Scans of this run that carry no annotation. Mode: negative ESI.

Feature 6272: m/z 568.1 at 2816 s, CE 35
347.9 | 100
207.1 | 23
304.2 | 11
521.8 | 11
500.9 | 7
325.0 | 5
498.9 | 5
508.7 | 5
522.7 | 4
500.3 | 4
218.9 | 3

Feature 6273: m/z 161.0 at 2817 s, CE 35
161.0 | 100
125.0 | 68
142.7 | 32
131.1 | 24
89.1 | 11
125.9 | 10
126.7 | 8
92.9 | 7
85.1 | 4
114.9 | 4
113.0 | 4
83.8 | 4

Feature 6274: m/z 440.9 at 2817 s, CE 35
219.0 | 100
221.0 | 81
372.9 | 19
219.9 | 15
286.8 | 14
396.8 | 9
161.0 | 8
288.9 | 8
221.9 | 7
395.0 | 7
162.9 | 6
393.2 | 5
371.7 | 4
373.7 | 4

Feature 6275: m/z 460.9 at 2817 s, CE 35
402.8 | 100
403.9 | 15
218.8 | 8
161.0 | 6
416.0 | 6
392.8 | 5
413.6 | 4
414.5 | 4
206.9 | 3

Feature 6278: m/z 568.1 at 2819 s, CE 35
347.9 | 100
304.1 | 21
207.0 | 18
500.8 | 10
520.8 | 6
348.9 | 5
498.8 | 4
521.8 | 4
522.7 | 4

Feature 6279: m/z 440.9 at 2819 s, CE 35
218.8 | 100
220.9 | 76
219.9 | 15
286.9 | 15
372.8 | 14
160.9 | 10
394.9 | 9
289.0 | 8
221.9 | 7
162.9 | 7
393.9 | 6
397.9 | 6
396.0 | 5
396.8 | 5

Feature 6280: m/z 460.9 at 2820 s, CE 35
402.8 | 100
403.8 | 15
218.9 | 14
413.9 | 7
415.8 | 5
416.7 | 4

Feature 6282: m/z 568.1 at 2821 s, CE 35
347.8 | 100
304.1 | 20
207.1 | 16
500.7 | 10
522.5 | 10
520.9 | 5
348.8 | 4
218.9 | 4
498.6 | 4
499.7 | 3

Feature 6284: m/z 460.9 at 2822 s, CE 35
402.8 | 100
218.9 | 13
403.8 | 13
413.9 | 6
415.8 | 4
414.8 | 4
416.7 | 4
161.0 | 4

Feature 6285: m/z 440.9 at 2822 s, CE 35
218.8 | 100
220.9 | 74
372.8 | 23
219.9 | 15
286.9 | 13
396.7 | 10
160.9 | 9
288.9 | 9
394.7 | 8
163.0 | 7
395.8 | 5
305.0 | 4
371.8 | 4
162.3 | 4

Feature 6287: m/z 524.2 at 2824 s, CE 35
306.0 | 100
466.8 | 25
464.7 | 19
307.0 | 8
465.9 | 4

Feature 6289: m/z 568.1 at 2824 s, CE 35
347.9 | 100
207.1 | 20
304.0 | 18
347.3 | 13
500.7 | 11
522.4 | 7
521.6 | 6
520.7 | 5
510.9 | 4
349.0 | 3
524.5 | 3
499.5 | 3

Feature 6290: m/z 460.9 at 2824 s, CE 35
402.8 | 100
403.8 | 18
219.0 | 10
415.9 | 8
414.7 | 6
413.7 | 5
161.0 | 4

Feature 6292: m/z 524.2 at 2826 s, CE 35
306.0 | 100
466.8 | 27
464.8 | 20
477.6 | 6
307.2 | 5
455.8 | 4

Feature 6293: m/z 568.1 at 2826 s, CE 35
347.9 | 100
206.9 | 18
304.1 | 18
347.3 | 8
500.6 | 8
520.6 | 7
521.5 | 7
219.0 | 4
498.6 | 3

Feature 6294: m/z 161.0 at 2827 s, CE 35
161.0 | 100
124.8 | 56
113.0 | 28
131.0 | 13
115.1 | 11
125.9 | 8
116.0 | 4
143.1 | 4
84.9 | 3
88.9 | 3

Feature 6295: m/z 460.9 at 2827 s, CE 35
402.8 | 100
403.9 | 14
219.0 | 12
413.8 | 6
414.7 | 5
393.0 | 5
415.8 | 5
161.0 | 3
416.7 | 3

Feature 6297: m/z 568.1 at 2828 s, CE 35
347.8 | 100
206.9 | 16
500.5 | 10
304.0 | 9
521.9 | 7
520.8 | 6
219.0 | 4
348.9 | 3
510.8 | 3
522.8 | 3

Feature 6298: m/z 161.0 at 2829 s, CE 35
161.0 | 100
124.9 | 35
131.1 | 10
143.0 | 8
117.1 | 7
125.9 | 6
127.1 | 5
113.1 | 5
100.9 | 3
73.1 | 3
113.9 | 2

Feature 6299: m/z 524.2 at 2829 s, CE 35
306.1 | 100
464.8 | 38
466.8 | 38
467.9 | 8
465.8 | 8
307.0 | 7
455.9 | 5
478.1 | 5
477.3 | 3

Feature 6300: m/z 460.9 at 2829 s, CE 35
402.8 | 100
403.9 | 14
218.9 | 9
160.9 | 5
415.9 | 4
413.7 | 4
414.7 | 3

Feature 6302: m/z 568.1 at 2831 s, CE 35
347.8 | 100
304.1 | 20
207.1 | 18
500.7 | 15
498.7 | 8
348.8 | 7
520.8 | 7
218.9 | 5
499.8 | 5
524.4 | 5
508.8 | 5
521.7 | 4
522.8 | 4
510.9 | 3

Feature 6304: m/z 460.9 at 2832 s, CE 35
402.8 | 100
403.8 | 16
218.9 | 11
414.0 | 6
415.8 | 5
392.9 | 5
207.0 | 4
161.0 | 3

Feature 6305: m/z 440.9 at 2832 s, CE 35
218.9 | 100
220.9 | 79
372.7 | 29
220.1 | 20
286.9 | 16
288.9 | 9
163.0 | 8
161.0 | 8
396.7 | 7
395.9 | 7
395.0 | 7
397.8 | 5
371.4 | 5
373.9 | 4

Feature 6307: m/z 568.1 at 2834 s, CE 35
347.8 | 100
304.0 | 14
207.0 | 13
500.8 | 9
521.8 | 6
520.8 | 5
524.8 | 5
522.8 | 3

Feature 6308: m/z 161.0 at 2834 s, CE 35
160.9 | 100
124.9 | 60
113.0 | 6
131.0 | 4
127.0 | 4
93.0 | 3
71.1 | 3
116.9 | 3
115.8 | 3
58.7 | 3
132.6 | 3
114.0 | 2
115.2 | 2

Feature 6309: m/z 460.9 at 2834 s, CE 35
402.8 | 100
403.9 | 16
218.9 | 8
392.8 | 6
414.8 | 5
413.9 | 5
416.0 | 4
160.9 | 4

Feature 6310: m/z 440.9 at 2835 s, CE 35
218.9 | 100
220.8 | 85
372.8 | 22
286.8 | 21
219.9 | 17
161.0 | 14
288.9 | 9
394.6 | 8
162.9 | 6
395.3 | 6
396.0 | 4
396.9 | 4
371.8 | 4
222.0 | 3

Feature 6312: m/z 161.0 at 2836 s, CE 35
160.9 | 100
125.0 | 59
113.0 | 10
130.9 | 6
81.0 | 5
72.9 | 4
142.9 | 3
93.0 | 2
132.8 | 2

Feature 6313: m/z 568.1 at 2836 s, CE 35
347.8 | 100
207.1 | 17
304.2 | 13
500.8 | 9
500.0 | 6
348.8 | 5
521.8 | 5
521.0 | 5
325.0 | 4

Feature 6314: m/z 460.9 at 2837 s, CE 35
402.8 | 100
403.8 | 22
218.9 | 12
415.8 | 8
161.0 | 5
413.8 | 5
414.7 | 5
416.6 | 4

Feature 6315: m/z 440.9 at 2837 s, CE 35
218.8 | 100
220.8 | 73
220.1 | 24
372.9 | 22
286.9 | 20
394.8 | 11
163.0 | 9
161.0 | 9
289.0 | 6
397.3 | 6
222.0 | 5
396.5 | 5
371.7 | 4
421.9 | 3

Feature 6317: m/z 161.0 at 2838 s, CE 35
161.0 | 100
125.0 | 87
131.2 | 17
97.0 | 4
130.3 | 4
85.0 | 3
86.9 | 3
100.8 | 3

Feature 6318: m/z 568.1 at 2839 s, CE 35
347.9 | 100
207.1 | 21
304.0 | 17
500.7 | 9
520.7 | 7
219.0 | 5
349.0 | 5
508.9 | 3
524.6 | 3

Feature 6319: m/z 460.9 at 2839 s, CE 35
402.8 | 100
403.9 | 17
219.0 | 8
161.0 | 6
413.9 | 5
415.7 | 5
392.9 | 3
414.7 | 3

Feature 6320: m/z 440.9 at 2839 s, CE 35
218.9 | 100
220.9 | 92
372.7 | 23
219.9 | 20
286.9 | 20
161.0 | 14
288.8 | 13
396.6 | 8
371.6 | 8
162.9 | 8
221.9 | 6
395.7 | 6
395.0 | 6
304.9 | 6

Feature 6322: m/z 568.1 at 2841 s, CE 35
347.8 | 100
304.2 | 18
207.1 | 17
500.7 | 7
522.9 | 5
348.7 | 4
520.8 | 4
498.7 | 4
432.7 | 4
324.9 | 3
219.0 | 3

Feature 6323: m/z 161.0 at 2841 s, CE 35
160.9 | 100
125.0 | 59
131.0 | 16
112.9 | 6
116.8 | 6
86.9 | 5
114.9 | 4
117.9 | 3
143.1 | 3
134.1 | 3
98.9 | 3
115.7 | 3

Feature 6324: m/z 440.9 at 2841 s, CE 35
219.0 | 100
220.9 | 71
220.0 | 23
372.8 | 22
286.9 | 17
396.6 | 11
160.9 | 10
288.8 | 10
162.9 | 10
372.1 | 6
394.7 | 5
393.7 | 4
304.9 | 3

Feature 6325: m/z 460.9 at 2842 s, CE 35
402.8 | 100
403.9 | 17
218.8 | 13
414.2 | 7
160.9 | 6
416.0 | 5
393.0 | 5
415.0 | 4

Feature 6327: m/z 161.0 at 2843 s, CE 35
161.0 | 100
124.9 | 34
113.1 | 10
131.0 | 8
116.9 | 6
85.0 | 6
114.8 | 4
101.0 | 3
116.0 | 3
99.2 | 2
131.8 | 2
59.0 | 2
89.0 | 2

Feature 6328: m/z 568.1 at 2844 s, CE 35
347.9 | 100
304.0 | 25
207.0 | 19
500.7 | 12
521.0 | 7
522.6 | 5
218.9 | 5
510.8 | 4
524.4 | 4
322.8 | 4
508.8 | 3
521.9 | 3

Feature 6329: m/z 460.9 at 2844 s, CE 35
402.8 | 100
403.8 | 13
218.9 | 9
413.9 | 7
161.0 | 6
393.0 | 5
415.7 | 5
414.8 | 4

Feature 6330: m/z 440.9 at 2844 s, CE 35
218.8 | 100
221.0 | 93
372.9 | 27
286.9 | 17
219.8 | 17
289.0 | 11
161.0 | 10
373.7 | 8
395.0 | 7
163.0 | 7
371.7 | 7
396.8 | 6
222.0 | 5
394.3 | 3

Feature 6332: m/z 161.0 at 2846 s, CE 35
124.9 | 100
161.0 | 66
76.9 | 10
116.7 | 9
114.9 | 7
131.0 | 6
59.0 | 6
92.6 | 6
100.8 | 6
113.0 | 5
90.9 | 4
141.0 | 4
125.9 | 4

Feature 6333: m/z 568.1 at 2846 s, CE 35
347.8 | 100
206.9 | 17
304.1 | 15
520.9 | 10
522.0 | 7
522.9 | 6
500.8 | 5
348.9 | 5
498.6 | 4
519.9 | 4
484.8 | 3
508.8 | 3

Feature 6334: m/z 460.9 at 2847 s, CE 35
402.8 | 100
403.9 | 18
218.8 | 11
413.8 | 5
416.6 | 5
414.7 | 5
304.1 | 3
392.9 | 3

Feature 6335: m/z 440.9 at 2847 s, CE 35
218.8 | 100
221.0 | 97
372.8 | 23
286.8 | 21
219.9 | 17
288.8 | 12
161.0 | 12
162.9 | 9
396.8 | 9
371.9 | 6
373.8 | 4
221.9 | 3
288.1 | 3

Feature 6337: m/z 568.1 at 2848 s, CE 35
347.8 | 100
207.0 | 22
304.2 | 17
500.6 | 16
521.7 | 7
520.8 | 6
508.5 | 6
498.6 | 3
218.9 | 3
524.7 | 3
348.8 | 3

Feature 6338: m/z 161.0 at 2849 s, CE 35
161.0 | 100
125.0 | 50
130.8 | 14
116.9 | 10
126.0 | 10
143.0 | 10
112.9 | 9
99.1 | 6
88.9 | 4
133.2 | 4
70.9 | 2
114.8 | 2

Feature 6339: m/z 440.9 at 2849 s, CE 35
218.9 | 100
221.0 | 88
372.8 | 18
286.9 | 17
288.9 | 13
220.0 | 11
162.8 | 10
160.9 | 10
396.9 | 9
394.8 | 7
396.1 | 7
356.7 | 5
221.9 | 5
422.9 | 4

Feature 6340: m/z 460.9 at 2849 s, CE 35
402.8 | 100
403.9 | 10
219.0 | 9
413.8 | 6
415.7 | 6
392.9 | 4
161.0 | 4
414.8 | 4
304.0 | 3

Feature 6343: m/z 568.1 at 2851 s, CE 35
347.8 | 100
207.0 | 18
304.0 | 17
500.7 | 15
521.9 | 9
521.1 | 5
498.5 | 5
510.9 | 4
219.0 | 4
349.0 | 3
520.4 | 3
508.8 | 3

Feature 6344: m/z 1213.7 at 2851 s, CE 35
1195.8 | 100
1165.4 | 72
1176.5 | 57
1121.9 | 54
1167.4 | 52
1138.1 | 45
1175.5 | 44
1187.5 | 39
1193.2 | 36
1041.4 | 26
904.5 | 25
1074.6 | 25
1090.2 | 25
670.2 | 24

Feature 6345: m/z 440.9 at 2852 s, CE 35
218.9 | 100
220.9 | 88
372.9 | 17
286.9 | 16
220.0 | 15
394.9 | 10
163.0 | 10
160.9 | 9
288.9 | 6
371.9 | 4
373.7 | 4
221.9 | 3

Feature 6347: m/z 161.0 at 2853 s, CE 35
160.9 | 100
124.9 | 60
112.7 | 13
125.9 | 11
92.8 | 8
134.0 | 6
84.0 | 5
116.9 | 4
143.0 | 3
129.8 | 3
114.8 | 2
116.0 | 2

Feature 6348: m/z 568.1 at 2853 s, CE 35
347.9 | 100
304.1 | 21
207.0 | 21
521.7 | 13
520.8 | 8
500.9 | 7
498.7 | 4
500.1 | 3
522.9 | 3

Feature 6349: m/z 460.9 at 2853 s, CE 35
402.8 | 100
403.9 | 11
218.9 | 8
414.1 | 7
415.9 | 6
392.9 | 5
161.0 | 4
415.0 | 4

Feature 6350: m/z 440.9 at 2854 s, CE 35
218.9 | 100
221.0 | 76
372.8 | 23
286.8 | 15
220.0 | 12
396.9 | 11
288.9 | 10
162.9 | 8
394.9 | 8
161.0 | 8
372.1 | 6
395.7 | 5
371.2 | 4
221.9 | 4

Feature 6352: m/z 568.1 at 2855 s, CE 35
347.8 | 100
206.9 | 18
304.1 | 15
500.7 | 9
521.9 | 7
521.1 | 6
522.8 | 4
498.7 | 3
348.9 | 3

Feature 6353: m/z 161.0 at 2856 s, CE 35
160.9 | 100
125.0 | 48
115.0 | 9
126.8 | 4
58.8 | 4
130.9 | 4
126.0 | 4
84.8 | 4
88.9 | 4
115.9 | 4
143.0 | 3
117.0 | 2
72.9 | 2

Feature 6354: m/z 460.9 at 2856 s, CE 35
402.8 | 100
218.8 | 11
403.9 | 11
414.0 | 5
415.7 | 5
160.9 | 4
414.8 | 4

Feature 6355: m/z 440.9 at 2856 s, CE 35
218.9 | 100
221.0 | 56
372.8 | 21
220.0 | 19
286.9 | 17
160.9 | 10
162.9 | 9
288.7 | 9
395.0 | 7
371.6 | 7
374.0 | 6
396.6 | 4
394.3 | 3

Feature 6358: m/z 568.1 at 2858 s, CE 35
347.8 | 100
304.1 | 25
500.6 | 18
207.0 | 17
521.0 | 9
522.0 | 8
498.5 | 7
348.8 | 4
218.7 | 4
324.8 | 3
510.8 | 3
522.9 | 3
432.5 | 3

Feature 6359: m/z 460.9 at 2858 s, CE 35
402.8 | 100
403.9 | 21
218.9 | 10
413.9 | 7
415.7 | 5
161.0 | 4
392.9 | 4
414.9 | 3

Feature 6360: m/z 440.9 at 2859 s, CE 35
219.0 | 100
220.9 | 94
372.8 | 21
219.9 | 18
286.9 | 18
160.9 | 16
396.8 | 13
162.9 | 11
288.9 | 9
395.1 | 9
222.0 | 7
395.9 | 7
372.0 | 6
274.9 | 6

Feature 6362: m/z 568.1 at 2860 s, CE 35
347.8 | 100
304.1 | 23
206.9 | 20
500.5 | 9
520.7 | 6
521.7 | 6
522.9 | 4
348.8 | 4
218.9 | 4
524.5 | 4
499.3 | 3

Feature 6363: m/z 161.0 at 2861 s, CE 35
161.0 | 100
124.8 | 44
131.0 | 14
112.9 | 9
121.0 | 7
116.1 | 4
83.2 | 3
114.0 | 3
114.8 | 3
89.8 | 3
125.9 | 3
143.1 | 3
132.0 | 3
100.7 | 2

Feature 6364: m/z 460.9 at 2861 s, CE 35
402.8 | 100
403.9 | 23
219.0 | 11
413.7 | 6
414.7 | 6
416.6 | 6
415.8 | 6
161.0 | 5

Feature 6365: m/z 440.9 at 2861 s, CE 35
218.9 | 100
221.0 | 81
372.7 | 24
220.1 | 23
286.9 | 21
396.8 | 15
162.9 | 10
394.7 | 9
160.9 | 8
371.9 | 7
395.8 | 6
288.8 | 4
422.9 | 4
304.0 | 3

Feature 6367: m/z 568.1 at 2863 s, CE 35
347.9 | 100
207.0 | 21
304.0 | 16
500.7 | 12
218.9 | 7
521.7 | 7
520.9 | 5
322.9 | 5
522.5 | 4
500.0 | 4
524.7 | 3

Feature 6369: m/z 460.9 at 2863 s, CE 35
402.8 | 100
403.8 | 13
218.9 | 12
415.9 | 9
414.7 | 5
392.8 | 5
413.9 | 4
160.9 | 4

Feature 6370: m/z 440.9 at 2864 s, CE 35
218.9 | 100
220.9 | 90
372.7 | 23
286.9 | 22
219.9 | 19
160.9 | 14
288.9 | 10
394.9 | 7
162.8 | 7
221.9 | 5
395.8 | 5
371.2 | 5
396.8 | 4
373.8 | 4

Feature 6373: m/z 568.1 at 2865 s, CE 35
347.9 | 100
304.1 | 19
207.0 | 19
500.9 | 8
521.7 | 6
520.5 | 3
499.1 | 3
500.3 | 3

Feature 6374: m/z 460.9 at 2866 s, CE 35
402.8 | 100
403.8 | 15
219.0 | 11
414.0 | 8
392.9 | 4
160.8 | 4
415.0 | 4

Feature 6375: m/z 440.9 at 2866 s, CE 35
218.8 | 100
220.9 | 82
372.8 | 17
287.0 | 17
219.8 | 16
394.6 | 12
288.9 | 11
160.9 | 10
372.0 | 8
163.0 | 6
395.6 | 6
396.7 | 5
221.8 | 5
304.1 | 4

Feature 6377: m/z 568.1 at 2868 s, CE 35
347.9 | 100
207.0 | 21
304.0 | 13
500.7 | 9
522.1 | 8
218.9 | 5
498.9 | 5
348.8 | 5
524.7 | 5
508.6 | 4

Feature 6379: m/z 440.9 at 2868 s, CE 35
218.9 | 100
220.8 | 86
372.7 | 20
286.9 | 13
288.9 | 10
219.8 | 9
394.9 | 7
160.9 | 7
371.8 | 6
162.9 | 6
395.9 | 6
397.7 | 5
396.7 | 5
373.9 | 3

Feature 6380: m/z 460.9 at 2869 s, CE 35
402.8 | 100
403.9 | 13
219.0 | 11
413.8 | 6
415.9 | 6
393.0 | 5
414.8 | 4
161.0 | 3

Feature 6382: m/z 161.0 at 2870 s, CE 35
161.0 | 100
125.0 | 54
115.9 | 5
89.0 | 5
114.0 | 3
126.2 | 2
100.8 | 2
115.0 | 2

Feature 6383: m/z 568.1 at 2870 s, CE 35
347.8 | 100
207.0 | 20
304.1 | 17
500.9 | 11
498.7 | 7
432.5 | 4
522.1 | 4
348.9 | 4
218.9 | 4
508.8 | 4
522.7 | 3

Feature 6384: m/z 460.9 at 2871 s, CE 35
402.8 | 100
403.9 | 15
219.0 | 11
413.8 | 7
414.7 | 4
392.7 | 4
161.0 | 4

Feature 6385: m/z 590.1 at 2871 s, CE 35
522.7 | 100
448.8 | 74
207.1 | 70
531.9 | 52
304.1 | 49
532.9 | 23
543.9 | 16
449.9 | 16
542.9 | 10
545.8 | 9
544.8 | 8
546.5 | 5
347.7 | 5
462.8 | 5

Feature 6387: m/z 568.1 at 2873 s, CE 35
347.9 | 100
207.0 | 20
304.0 | 18
500.8 | 9
218.9 | 4
498.8 | 4
522.7 | 4
322.7 | 4

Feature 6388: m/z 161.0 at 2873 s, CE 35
160.9 | 100
125.0 | 35
131.0 | 9
117.0 | 7
113.0 | 7
82.8 | 6
132.0 | 6
92.8 | 5
118.8 | 4
130.0 | 3
126.2 | 3
115.9 | 3
75.2 | 2
133.1 | 2

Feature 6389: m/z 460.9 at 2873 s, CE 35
402.9 | 100
403.9 | 13
218.8 | 9
415.9 | 8
413.8 | 6
161.0 | 6
393.0 | 4
303.9 | 3
416.9 | 3
414.6 | 3

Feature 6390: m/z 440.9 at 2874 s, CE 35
218.9 | 100
220.9 | 92
372.8 | 21
286.8 | 19
219.9 | 17
394.8 | 13
160.8 | 12
288.9 | 12
396.7 | 9
371.8 | 7
162.9 | 6
221.9 | 4
422.0 | 3

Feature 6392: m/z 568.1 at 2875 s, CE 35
347.9 | 100
304.1 | 27
207.0 | 25
500.8 | 11
521.6 | 10
218.9 | 4
348.8 | 3
499.8 | 3

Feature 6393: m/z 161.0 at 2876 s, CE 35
160.9 | 100
125.0 | 41
116.0 | 8
84.9 | 7
114.9 | 3
126.0 | 2
97.0 | 2
143.1 | 2
86.1 | 2
116.9 | 1

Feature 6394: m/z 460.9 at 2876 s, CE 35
402.8 | 100
403.9 | 19
218.9 | 14
414.6 | 5
413.7 | 5
415.7 | 5
392.9 | 4
161.0 | 4
304.0 | 4

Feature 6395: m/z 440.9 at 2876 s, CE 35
220.9 | 100
218.9 | 99
372.8 | 29
286.9 | 17
219.9 | 16
161.0 | 15
394.8 | 9
288.9 | 8
162.8 | 8
396.7 | 5
371.6 | 4
394.0 | 4
304.9 | 4
305.8 | 4

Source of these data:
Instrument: Thermo Scientific LTQ FT
Repository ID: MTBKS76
